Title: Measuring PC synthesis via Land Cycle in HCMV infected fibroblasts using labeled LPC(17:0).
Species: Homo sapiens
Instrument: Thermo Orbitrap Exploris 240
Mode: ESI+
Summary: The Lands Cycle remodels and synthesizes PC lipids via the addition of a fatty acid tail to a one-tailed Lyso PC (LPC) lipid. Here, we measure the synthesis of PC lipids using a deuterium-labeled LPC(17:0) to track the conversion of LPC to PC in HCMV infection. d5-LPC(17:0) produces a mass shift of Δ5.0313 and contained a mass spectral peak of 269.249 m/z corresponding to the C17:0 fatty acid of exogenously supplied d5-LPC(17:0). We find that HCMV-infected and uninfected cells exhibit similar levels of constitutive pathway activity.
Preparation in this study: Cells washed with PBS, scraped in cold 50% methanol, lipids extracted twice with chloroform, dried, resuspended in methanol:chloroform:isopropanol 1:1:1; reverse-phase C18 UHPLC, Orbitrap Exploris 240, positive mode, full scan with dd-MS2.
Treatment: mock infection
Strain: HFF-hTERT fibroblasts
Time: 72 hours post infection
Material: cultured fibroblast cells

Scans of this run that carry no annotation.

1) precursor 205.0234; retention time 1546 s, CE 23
205.023	999
88.978	166
46.029	102

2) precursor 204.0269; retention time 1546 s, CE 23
204.027	999
114.928	155
91.864	140
51.025	135
154.099	132
69.097	118
92.910	115

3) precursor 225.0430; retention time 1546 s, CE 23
225.043	999
211.010	313
173.957	304
101.923	292
218.185	274

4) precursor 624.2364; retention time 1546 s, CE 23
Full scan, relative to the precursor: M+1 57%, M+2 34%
202.066	999
295.103	872
259.267	625
609.637	603
300.714	580
219.877	554

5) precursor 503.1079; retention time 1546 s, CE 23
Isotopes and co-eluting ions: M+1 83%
299.061	999
415.035	438
281.051	318
149.045	299
193.825	222
126.899	209
476.184	209
324.657	188
312.146	186
327.237	185

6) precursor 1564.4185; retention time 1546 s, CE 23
202.089	999
362.894	727
214.469	569
161.672	538

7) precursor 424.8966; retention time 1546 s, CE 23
103.978	999
118.135	837
194.836	802

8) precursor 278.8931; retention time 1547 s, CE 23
166.812	999
145.788	919
52.349	814
70.680	800
74.359	792
89.524	784
50.392	775
86.519	769
94.414	706

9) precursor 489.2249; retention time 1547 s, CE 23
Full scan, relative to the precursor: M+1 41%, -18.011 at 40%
489.226	999
418.994	116
299.351	96
130.860	92
430.302	82
189.145	81
130.134	80
107.948	78
103.969	77
127.039	72

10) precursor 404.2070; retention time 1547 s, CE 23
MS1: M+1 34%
378.328	999
170.210	927
52.066	918
173.847	881

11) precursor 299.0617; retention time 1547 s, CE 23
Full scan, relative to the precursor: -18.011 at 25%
299.063	999
156.047	550

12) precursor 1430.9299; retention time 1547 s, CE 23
947.301	999
1327.858	993
1127.841	989
1386.091	934
534.737	922
857.328	918
863.927	879
840.143	822
428.769	796
293.275	764

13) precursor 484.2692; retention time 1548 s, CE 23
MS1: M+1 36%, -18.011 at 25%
484.275	999
319.384	395
145.189	385
306.873	346

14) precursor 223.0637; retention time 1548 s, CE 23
223.064	999
202.089	304
200.904	153
185.046	152

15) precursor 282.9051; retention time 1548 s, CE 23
86.198	999
91.926	965
90.835	963
104.654	918
67.846	907
78.491	877
155.479	854
59.165	850
73.286	812

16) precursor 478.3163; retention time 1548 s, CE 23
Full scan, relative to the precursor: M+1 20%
286.013	999
191.183	973
67.581	959
78.540	942
81.968	933
90.331	890
51.185	846
52.743	840
113.209	837
116.732	799

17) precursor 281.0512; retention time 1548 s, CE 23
281.052	999
169.072	376
63.899	357
146.186	305

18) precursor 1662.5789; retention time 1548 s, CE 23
1484.198	999
780.835	986
769.510	909
277.924	865
200.081	843

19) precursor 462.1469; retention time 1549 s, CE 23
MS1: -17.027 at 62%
128.146	999
95.056	985
103.086	962
433.139	855
196.852	848
437.030	833
97.101	758

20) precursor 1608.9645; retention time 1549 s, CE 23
332.064	999
358.213	940
1128.694	859
1163.901	826
162.772	822
393.836	814
176.319	791
436.032	791

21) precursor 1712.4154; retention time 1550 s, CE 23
202.089	999
520.678	680
1694.303	617
245.654	599
213.130	597
253.540	592
300.328	590
864.898	576
413.472	574
709.790	555
187.504	545
160.658	531
169.334	528
192.172	525
181.205	481
227.179	481

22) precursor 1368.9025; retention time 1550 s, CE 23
717.738	999
1214.099	928
274.898	918
639.277	906
456.158	824
252.279	798
252.105	793

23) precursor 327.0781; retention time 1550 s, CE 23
327.079	999
299.805	312
127.961	307
280.089	306

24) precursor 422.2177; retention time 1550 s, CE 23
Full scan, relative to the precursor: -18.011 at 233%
290.020	999
141.001	998
101.049	884
317.776	851
97.905	841

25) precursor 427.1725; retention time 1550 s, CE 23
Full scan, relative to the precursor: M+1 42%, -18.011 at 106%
203.085	999
427.173	977
51.059	156
178.845	153
102.919	139

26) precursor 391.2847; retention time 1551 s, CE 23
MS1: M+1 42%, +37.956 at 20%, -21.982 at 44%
202.089	999
74.452	575
124.779	566
72.255	560
139.739	560
275.767	548
167.797	535
99.804	512
72.751	511
106.617	499

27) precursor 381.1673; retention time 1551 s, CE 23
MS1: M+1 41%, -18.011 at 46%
381.167	999
369.175	91
355.399	75
56.046	75
107.072	73
206.261	71
161.155	67
348.334	65
104.015	58

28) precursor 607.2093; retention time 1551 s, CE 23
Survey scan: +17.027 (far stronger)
202.066	999
488.421	606
294.022	597
221.085	566
149.135	555
85.087	535
184.163	532
111.039	499

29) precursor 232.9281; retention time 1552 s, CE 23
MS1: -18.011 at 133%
232.929	999
147.949	885
103.867	855

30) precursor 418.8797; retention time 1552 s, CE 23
362.679	999
356.634	947
374.920	881
412.463	853
63.390	845
109.507	824
177.631	809
66.645	792
69.682	764
50.341	761
77.160	721

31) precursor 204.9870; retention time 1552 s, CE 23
204.987	999
124.140	116

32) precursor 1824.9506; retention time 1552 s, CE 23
202.089	999
1668.223	820
1267.827	819
224.374	732
768.307	699
377.791	699
1228.810	699

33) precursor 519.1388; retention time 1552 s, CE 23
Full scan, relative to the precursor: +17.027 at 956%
299.062	999
285.706	637
380.083	611
182.952	593
77.021	586
415.092	571
218.799	570
167.949	555
482.898	527

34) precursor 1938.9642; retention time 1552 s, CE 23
553.700	999
505.209	945
863.846	896
617.050	868
575.490	854
563.031	828

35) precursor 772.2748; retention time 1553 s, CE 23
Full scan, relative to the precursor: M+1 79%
369.122	999
295.102	974
80.948	935
564.423	766
718.161	757
577.520	723
285.863	717
143.836	705
324.697	651
230.234	642
229.278	628
194.965	623
147.822	612

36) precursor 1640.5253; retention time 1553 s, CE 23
304.075	999
282.085	995
480.455	890
603.500	867
545.121	867
384.166	861
589.251	845
231.658	803

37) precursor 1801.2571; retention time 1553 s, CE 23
1510.398	999
301.908	866
255.955	780
199.453	758
244.216	699
253.101	678

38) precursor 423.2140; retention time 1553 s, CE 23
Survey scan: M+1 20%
423.214	999
88.963	103
412.741	83
241.731	82

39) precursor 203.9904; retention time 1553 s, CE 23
203.991	999
61.940	174
96.920	137

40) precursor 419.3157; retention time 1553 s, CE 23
202.066	999
350.893	650
282.905	633
158.040	580
132.878	474

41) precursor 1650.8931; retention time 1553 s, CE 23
1042.998	999
726.580	963
155.257	797

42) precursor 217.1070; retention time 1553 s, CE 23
217.107	999
155.070	268
124.871	178
138.823	148
109.871	141
193.805	136

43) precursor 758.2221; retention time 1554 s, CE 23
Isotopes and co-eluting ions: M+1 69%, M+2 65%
299.062	999
429.089	657
503.107	565
415.037	500
355.070	453
359.028	444
281.051	354
239.096	163
221.085	157
167.056	119
225.043	104
758.223	94
341.019	75
295.103	71
149.045	56
683.903	54
203.819	48

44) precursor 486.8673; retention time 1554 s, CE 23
109.900	999
344.076	977
433.199	961
120.977	914

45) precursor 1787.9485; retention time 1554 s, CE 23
1532.716	999
321.951	879
352.551	796
372.641	757
499.322	720

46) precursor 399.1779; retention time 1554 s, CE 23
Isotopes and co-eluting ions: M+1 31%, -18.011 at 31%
399.178	999
336.251	26
383.421	25
354.175	24
144.111	24
78.085	22
77.940	22

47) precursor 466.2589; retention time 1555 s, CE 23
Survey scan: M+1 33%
272.917	999
85.872	891
233.828	872
338.890	856
115.997	785
78.045	762

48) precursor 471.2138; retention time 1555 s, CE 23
471.213	999
177.219	161
187.851	159
141.180	155

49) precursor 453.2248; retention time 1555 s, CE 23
453.225	999
59.968	350
63.919	336
389.440	333

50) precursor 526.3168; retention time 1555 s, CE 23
446.043	999
290.354	907
69.006	899
147.981	897
133.086	793
212.758	757
335.917	743

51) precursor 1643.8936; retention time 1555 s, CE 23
1000.568	999
1486.708	932
217.774	926
346.712	831
306.986	819

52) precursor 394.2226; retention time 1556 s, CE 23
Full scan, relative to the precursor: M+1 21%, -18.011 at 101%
141.984	999
269.219	873
114.016	848

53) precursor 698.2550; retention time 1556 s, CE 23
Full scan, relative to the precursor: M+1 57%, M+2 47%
221.085	999
369.122	941
295.103	939
239.095	811
129.949	480
225.044	461
681.693	382
237.793	378
125.919	370

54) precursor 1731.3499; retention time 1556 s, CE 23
1256.759	999
591.254	985
415.005	951
541.925	936
876.671	913
860.987	907
162.650	906
855.509	869
199.527	867
258.383	833
163.859	797
207.936	769

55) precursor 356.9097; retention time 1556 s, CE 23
234.115	999
90.865	977
63.918	882
65.082	877
185.075	869

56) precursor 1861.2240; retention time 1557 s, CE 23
1637.051	999
273.539	910
450.347	805
158.202	774
230.388	753
205.839	744
282.666	719

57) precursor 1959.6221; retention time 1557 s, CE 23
1856.656	999
321.189	996
838.103	971
290.340	932
409.364	873
1120.504	862
1892.339	848
159.287	830
612.654	793
207.341	771
234.797	759
347.714	758
163.323	740

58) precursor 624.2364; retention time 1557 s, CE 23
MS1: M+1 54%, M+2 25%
221.543	999
326.447	939
168.108	886
84.303	817
365.484	813
67.949	812
225.474	808
129.312	805
93.842	802

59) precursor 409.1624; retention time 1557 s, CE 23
409.163	999
195.241	298
376.297	260
51.965	259
339.993	258
229.753	254
79.931	235
66.980	235
318.868	233
132.165	213

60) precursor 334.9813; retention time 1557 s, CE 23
136.997	999
59.329	904
152.261	895
61.142	851
76.728	840
73.148	838
293.815	835
129.596	832
96.210	761
58.355	758

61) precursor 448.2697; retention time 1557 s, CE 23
302.034	999
255.733	979
361.113	960
55.918	944
368.868	940
273.287	891
374.051	870

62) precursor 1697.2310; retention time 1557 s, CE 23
297.170	999
728.939	955
653.435	914
674.118	903
183.494	846
320.549	819
221.987	759
210.867	745

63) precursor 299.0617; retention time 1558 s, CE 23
202.066	999
299.062	937
248.743	634
252.966	607
101.124	597
266.880	583
231.768	575
105.026	572
97.924	567
78.086	552
215.274	535
62.089	516
